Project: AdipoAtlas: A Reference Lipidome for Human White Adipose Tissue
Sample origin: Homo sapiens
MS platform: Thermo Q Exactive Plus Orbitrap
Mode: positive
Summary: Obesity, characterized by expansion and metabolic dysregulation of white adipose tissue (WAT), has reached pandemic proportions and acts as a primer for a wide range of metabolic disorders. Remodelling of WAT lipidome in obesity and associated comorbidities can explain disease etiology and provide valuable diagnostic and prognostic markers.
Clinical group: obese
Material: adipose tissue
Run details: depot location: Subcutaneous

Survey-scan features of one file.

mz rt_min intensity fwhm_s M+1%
100.076 40.84 4.9e6 6 -
279.159 40.85 2.1e6 1311 -
105.954 40.87 2.3e6 11 -
103.956 40.89 5.2e6 5 -
141.001 40.90 8.5e6 3 -
159.031 40.93 2.1e6 7 -
100.076 40.95 4.6e6 4 -
144.982 40.96 2.1e7 19 -
149.023 40.96 3.7e6 9 -
214.084 40.96 2.7e6 11 -
158.027 40.97 3.0e7 16 -
141.001 40.97 8.8e6 6 -
105.954 40.97 2.5e6 10 4
164.013 41.01 2.8e6 41 -
145.017 41.01 2.6e6 94 -
214.085 41.01 2.4e6 20 -
159.031 41.04 2.0e6 7 -
141.001 41.05 8.9e6 4 -
214.095 41.05 2.5e6 19 -
103.956 41.06 5.2e6 6 -
100.076 41.06 4.5e6 10 -
177.055 41.11 2.2e6 4 -
158.027 41.12 3.1e7 10 -
103.956 41.12 5.2e6 7 -
212.074 41.12 2.5e6 36 -
149.023 41.15 3.4e6 11 -
146.980 41.18 9.4e6 25 -
214.084 41.19 2.6e6 11 -
141.001 41.19 8.8e6 10 -
158.027 41.24 2.9e7 5 -
100.076 41.25 4.6e6 4 -
214.084 41.27 2.5e6 12 -
103.956 41.28 4.2e6 3 -
105.954 41.30 2.5e6 7 -
149.023 41.31 3.3e6 8 -
103.132 41.31 8.5e6 6 -
158.027 41.37 3.0e7 6 -
144.982 41.37 2.1e7 9 -
103.956 41.37 5.7e6 11 -
141.001 41.39 8.8e6 7 -
